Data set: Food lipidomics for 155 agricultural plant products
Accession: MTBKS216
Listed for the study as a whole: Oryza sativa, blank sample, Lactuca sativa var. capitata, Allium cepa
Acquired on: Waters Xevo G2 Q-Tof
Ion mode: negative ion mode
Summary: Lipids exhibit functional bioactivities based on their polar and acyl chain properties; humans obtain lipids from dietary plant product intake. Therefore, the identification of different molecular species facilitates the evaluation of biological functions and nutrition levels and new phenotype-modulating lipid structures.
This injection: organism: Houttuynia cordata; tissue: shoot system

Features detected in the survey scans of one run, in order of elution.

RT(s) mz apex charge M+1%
316 211.1706 9.8e2 - -
318 888.6772 1.1e4 1 63
318 905.6685 5.1e3 1 43
318 842.6673 4.9e3 1 59
318 878.6485 3.9e3 - -
318 467.4471 2.8e3 - -
318 769.6708 2.7e3 - -
318 796.5861 1.6e3 - -
318 1269.8452 9.8e2 - -
320 349.2748 1.4e4 1 27
320 639.5729 3.1e3 - -
320 641.4796 2.3e3 - -
320 685.5815 1.7e3 - -
322 557.4565 5.7e3 1 44
322 643.5652 2.9e3 - -
322 335.2953 1.7e3 - -
322 307.2625 1.2e3 - -
323 377.3057 3.1e5 1 28
323 755.6187 5.7e4 1 55
323 535.4715 3.4e3 1 37
323 1513.2430 3.3e3 - -
323 916.6025 2.6e3 1 41
323 1133.9305 2.4e3 - -
323 491.4788 1.2e3 - -
324 818.6150 3.8e3 1 52
324 872.6776 3.1e3 - -
324 855.5517 1.3e3 - -
325 601.4845 1.5e3 1 40
325 467.4458 3.8e3 1 26
325 583.5104 2.2e3 - -
325 682.5977 1.8e3 - -
327 860.6404 3.8e3 1 63
327 742.6421 2.8e3 - -
327 191.0220 1.1e3 - -
328 573.4524 1.7e4 1 40
328 225.1856 8.1e3 - -
330 617.5517 2.0e4 1 45
330 680.5493 2.9e3 1 44
330 810.6036 1.5e3 - -
332 489.4318 2.4e4 1 35
332 197.1551 1.8e4 1 16
332 419.3897 9.1e3 1 23
332 737.6104 6.4e3 1 47
332 363.2909 4.6e3 - -
332 798.6022 4.4e3 1 49
332 783.6550 3.6e3 - -
332 699.5903 1.1e3 1 42
334 531.4434 2.5e5 1 39
334 909.7544 1.8e4 - -
334 923.7718 1.4e4 1 67
334 691.4253 1.3e4 1 45
334 594.4402 8.7e3 - -
334 937.5404 3.3e3 1 88
334 395.3879 3.2e3 - -
334 176.8431 2.8e3 - -
334 158.9756 2.7e3 - -
334 180.8402 1.9e3 - -
334 937.7818 1.3e3 - -
334 144.9247 1.0e3 - -
336 391.3219 3.8e4 1 30
336 769.6366 1.3e4 1 51
336 694.6145 2.4e3 - -
336 100.9333 2.3e3 1 11
336 567.4192 1.5e3 - -
336 729.6070 9.9e2 - -
338 764.6580 2.1e3 - -
338 870.6289 1.1e3 - -
340 559.4745 1.1e4 1 42
340 881.6511 1.0e4 1 61
340 561.4893 1.8e3 - -
340 871.6219 1.8e3 1 81
340 696.6242 1.5e3 - -
342 743.6165 1.5e3 - -
344 667.6036 4.8e4 1 54
344 631.5663 2.8e3 - -
344 805.6408 1.9e3 - -
344 211.1706 1.9e3 - -
344 778.6200 1.5e3 - -
344 779.6129 1.2e3 - -
344 541.4667 1.1e3 - -
346 377.3065 2.6e5 1 28
346 423.4212 2.5e4 1 34
346 713.6106 2.2e4 1 46
346 714.6118 1.1e4 1 32
346 349.2754 3.8e3 - -
346 777.6069 3.8e3 - -
346 906.6826 3.4e3 - -
346 873.6027 3.2e3 - -
346 870.7050 2.3e3 - -
346 918.7164 1.0e3 - -
348 405.3380 1.0e5 1 33
348 783.6514 3.4e4 1 57
348 335.2957 2.6e4 1 23
348 846.6545 2.3e3 1 70
348 812.6178 2.2e3 1 58
348 943.6391 1.6e3 1 88
348 503.3730 1.2e3 - -
350 671.5984 2.9e4 1 56
350 545.4590 2.8e4 1 41
350 495.4788 3.5e3 - -
354 359.2961 2.4e3 - -
355 681.6192 1.4e4 1 44
355 710.6282 5.7e3 1 43
355 573.4907 1.7e3 - -
357 883.6664 1.2e4 - -
357 645.5843 1.2e4 1 41
357 225.1861 8.9e3 - -
357 197.1544 6.2e3 1 16
357 811.6814 2.8e3 1 52
357 885.6718 2.5e3 1 20
357 889.6703 1.1e3 - -
359 391.3224 3.8e4 1 26
359 601.4837 1.4e4 - -
359 419.3583 8.8e3 1 42
359 727.6225 6.9e3 1 48
359 765.6379 5.0e3 - -
359 363.2942 2.2e3 - -
359 790.6212 1.4e3 1 63
359 801.6540 1.3e3 - -
361 419.3525 9.7e3 1 38
361 797.6673 9.6e3 1 48
361 685.6142 7.5e3 - -
361 349.3087 3.2e3 - -
361 722.6471 2.6e3 1 63
363 517.4634 3.8e4 1 36
363 826.6318 5.5e3 1 41
363 764.6133 2.8e3 - -
365 559.4738 4.9e5 1 40
365 869.5599 3.3e4 1 58
365 937.7906 6.6e3 1 74
365 719.4558 6.4e3 - -
365 178.8422 5.0e3 - -
365 423.4206 2.0e3 1 21
365 623.4752 1.5e3 - -
365 627.4623 1.4e3 - -
367 965.8158 4.2e3 1 71
369 695.6360 2.4e4 1 47
369 713.6493 1.3e3 - -
371 859.6669 1.2e4 1 59
371 587.5051 1.2e4 - -
371 539.4464 3.3e3 1 31
371 589.5175 9.7e2 - -
373 405.3382 9.6e4 1 30
373 377.3062 9.3e4 1 27
373 741.6409 1.6e4 1 52
373 433.3695 1.3e4 1 28
373 811.6822 1.2e4 1 48
373 804.6393 2.6e3 - -
375 699.6304 2.9e4 1 51
375 335.2954 9.7e3 - -
375 363.3264 9.5e3 - -
377 885.6857 8.5e3 1 51
377 875.6505 2.1e3 - -
377 840.6505 1.6e3 - -
379 451.4525 5.0e4 1 33
379 821.6328 7.7e3 - -
379 755.6445 5.4e3 1 46
379 1210.9349 2.8e3 - -
379 823.6403 1.6e3 - -
379 359.2914 1.1e3 - -
379 784.6527 1.1e3 - -
381 573.4896 3.7e4 1 40
381 1236.9534 2.9e3 - -
381 771.6658 1.4e3 - -
381 1238.9669 1.1e3 - -
383 541.4643 4.4e3 1 37
383 673.6160 3.4e3 - -
383 225.1834 2.4e3 1 13
385 391.3222 1.1e4 1 29
385 419.3522 7.9e3 1 34
385 673.6050 3.0e3 - -
385 1262.9687 1.8e3 1 85
385 793.6732 1.6e3 - -
387 825.6946 2.0e3 - -
387 738.6631 1.7e3 - -
388 713.6473 4.5e3 1 53
388 825.7076 1.4e3 1 80
391 1212.9548 4.1e3 1 89
393 1443.9302 1.9e3 1 71
393 854.6656 1.5e3 1 48
394 587.5048 2.2e5 1 45
394 723.6664 1.2e4 1 58
394 545.4955 1.2e4 1 42
394 650.5011 8.3e3 1 45
394 747.4864 8.0e3 1 55
394 966.8195 5.8e3 - -
394 178.8410 4.2e3 - -
394 451.4484 1.8e3 1 35
394 672.5390 1.5e3 - -
394 379.3133 1.5e3 - -
394 765.6352 1.1e3 - -
397 433.3706 1.3e4 1 37
397 994.8547 3.7e3 - -
397 1238.9699 2.8e3 1 66
397 465.4695 2.5e3 - -
397 1022.8809 2.2e3 - -
397 655.4944 1.5e3 - -
399 405.3379 4.0e4 1 29
399 769.6700 7.4e3 1 68
399 887.7025 4.2e3 1 73
399 839.7127 2.6e3 - -
399 671.5997 2.1e3 - -
399 1264.9914 2.0e3 1 86
399 567.4799 1.6e3 1 34
399 832.6708 1.0e3 - -
399 738.6550 9.7e2 - -
400 878.6881 1.0e3 1 44
402 727.6635 8.3e3 1 53
402 849.6665 3.7e3 1 50
402 363.3249 3.4e3 - -
403 783.6672 3.9e3 1 50
403 913.7193 1.9e3 1 68
403 825.7285 1.9e3 1 61
405 1445.9500 1.9e3 1 80
406 1179.8286 3.1e3 1 60
406 697.5935 3.0e3 1 22
406 737.5754 9.6e2 - -
407 696.5999 5.0e3 - -
407 793.6496 1.4e3 - -
407 738.6853 9.6e2 - -
408 392.3237 2.5e3 1 34
408 1447.9475 9.9e2 1 30
409 419.3524 3.7e3 1 18
409 724.6604 1.1e3 - -
411 1240.9782 3.6e3 1 91
411 447.3837 1.4e3 - -
411 541.4625 1.4e3 1 38
412 479.4826 3.9e4 1 35
412 559.4374 1.6e4 1 35
412 751.6665 1.3e3 - -
412 741.6767 1.2e3 - -
412 671.4658 1.1e3 - -
414 1267.0008 2.2e3 1 86
414 741.6668 1.4e3 - -
415 667.6047 1.3e3 - -
415 798.7108 1.2e3 - -
415 1421.9492 9.6e2 1 60
416 583.5081 2.1e3 - -
416 668.6037 1.3e3 - -
416 963.8158 1.0e3 - -
418 1293.0027 1.3e3 1 57
418 1447.9698 1.2e3 1 127
419 751.6920 3.5e3 - -
419 1255.9934 1.0e3 - -
420 783.6561 3.1e3 1 54
420 870.7491 1.1e3 - -
421 433.3690 5.9e3 1 36
421 406.3392 5.8e3 1 15
421 751.6961 2.9e3 - -
421 869.7617 2.0e3 - -
421 1254.9718 1.2e3 - -
422 797.6974 3.2e3 1 65
422 567.4717 9.6e2 - -
423 615.5344 7.0e3 1 43
423 378.3092 6.7e3 - -
423 860.6947 1.1e3 1 76
424 699.6267 2.1e3 - -
424 781.6307 1.6e3 1 49
424 1212.9524 1.0e3 1 75
424 877.6946 1.0e3 - -
424 737.6387 9.7e2 - -
425 363.3282 1.3e3 - -
427 755.6908 4.4e3 1 64
427 419.3889 1.1e3 - -
428 493.4998 1.8e3 - -
429 335.2924 1.5e3 - -
429 1270.0153 1.4e3 - -
429 1208.8596 1.2e3 1 51
429 811.7084 1.1e3 - -
430 197.8061 1.2e3 - -
430 1269.0132 1.6e3 - -
432 392.3276 1.4e3 - -
432 797.6593 1.3e3 - -
432 825.7291 1.1e3 - -
432 433.3695 1.6e3 - -
433 419.3547 2.3e3 - -
433 433.3627 1.9e3 - -
433 812.7161 1.4e3 - -
433 737.5662 1.0e3 - -
433 884.7785 1.0e3 - -
433 738.5753 9.6e2 - -
434 391.3204 4.0e3 - -
434 811.7074 1.6e3 - -
435 724.6242 6.6e3 1 56
435 1296.0293 1.0e3 1 44
435 144.8817 1.4e3 - -
436 158.9753 2.2e3 - -
436 597.5249 1.0e3 - -
436 751.6895 1.0e3 - -
436 1282.9930 1.1e3 - -
437 667.6026 5.9e3 1 51
437 695.6348 1.7e3 - -
437 725.6353 1.6e3 - -
438 197.8076 9.6e2 - -
440 587.4684 2.1e4 1 36
441 507.5151 4.6e3 - -
441 1241.9803 1.0e3 1 43
443 508.5189 1.5e3 1 19
443 897.7880 1.6e3 1 58
443 1240.9737 1.3e3 - -
445 433.3691 2.5e3 - -
446 405.3372 1.1e4 1 31
446 611.5433 1.1e3 - -
446 378.3110 1.9e3 1 33
446 825.7390 1.8e3 1 74
446 738.6394 1.0e3 - -
448 681.6167 1.2e3 - -
450 178.8424 2.8e3 - -
451 783.7244 3.4e3 1 57
452 363.3255 9.9e2 - -
452 839.7452 1.2e3 1 43
454 377.3043 3.2e3 - -
454 176.8438 1.9e3 - -
456 391.3219 1.9e3 - -
457 753.6649 2.3e3 - -
457 419.3529 1.8e3 1 32
457 805.6624 1.2e3 1 33
458 695.6347 5.4e3 1 60
458 753.6599 3.4e3 1 37
458 798.6691 1.0e3 - -
459 378.3102 1.3e3 - -
459 299.2042 1.0e3 - -
459 667.6061 1.3e3 - -
459 975.8101 1.0e3 - -
459 752.6567 5.9e3 - -
459 668.6056 1.1e3 - -
460 798.6575 1.0e3 1 54
461 158.9754 1.5e3 - -
463 853.7665 9.6e2 - -
464 925.8199 1.1e3 - -
466 779.6237 1.8e3 1 51
466 780.6180 1.1e3 - -
467 180.8412 1.0e3 - -
468 109.0416 1.1e3 - -
468 616.5058 1.6e3 - -
468 406.3427 1.6e3 - -
469 615.5003 4.4e3 - -
469 853.7627 1.5e3 1 73
469 433.3692 3.3e3 1 42
470 709.6505 9.6e2 - -
470 750.6217 1.6e3 - -
471 748.6174 8.5e3 - -
472 749.6205 5.8e3 - -
476 180.8377 1.2e3 - -
477 793.6348 9.6e2 - -
479 158.9753 1.3e3 - -
480 1003.8530 1.2e3 - -
482 405.3424 1.2e3 - -
482 723.6646 1.1e3 - -
483 989.8184 1.7e3 1 91
483 405.3377 1.4e3 - -
486 780.6908 1.1e3 - -
488 158.9755 1.6e3 - -
488 405.3383 1.1e3 - -
488 780.7014 9.5e2 - -
493 180.8408 1.1e3 - -
494 176.8437 1.7e3 - -
498 109.0394 1.1e3 - -
499 180.8389 1.2e3 - -
502 943.7836 1.2e3 1 74
504 1017.8524 7.6e3 1 67
508 158.9751 1.4e3 - -
509 959.7808 1.0e3 - -
509 377.3056 1.8e3 1 24
510 405.3374 1.3e3 - -
512 180.8402 1.4e3 - -
515 1031.8617 1.4e3 - -
516 109.0405 1.0e3 - -
518 197.8076 1.1e3 - -
519 299.2015 9.8e2 - -
520 178.8417 2.8e3 - -
521 377.3056 1.5e3 - -
522 377.3061 1.9e3 - -
524 971.7984 1.3e3 - -
526 1045.8783 2.0e4 1 75
526 947.7805 2.5e3 1 40
529 946.7776 3.1e3 - -
531 158.9786 1.3e3 - -
533 895.7680 1.0e3 - -
535 988.8058 2.3e3 - -
536 1060.8988 2.3e3 1 50
537 1059.8982 2.6e3 - -
537 987.8049 3.9e3 - -
538 989.8079 1.2e3 - -
538 180.8400 1.3e3 - -
540 299.2010 1.1e3 - -
541 109.0405 1.0e3 - -
544 377.3085 1.1e3 - -
547 1073.9131 2.7e4 1 79
555 975.8154 1.9e3 - -
556 974.8109 1.9e3 - -
557 1087.9354 3.1e3 - -
558 299.2055 1.1e3 - -
558 176.8426 2.7e3 - -
559 1088.9344 2.0e3 1 56
560 158.9762 1.1e3 - -
562 299.1988 1.1e3 - -
562 1088.9156 1.2e3 - -
563 1016.8458 1.1e3 - -
563 377.3076 1.6e3 - -
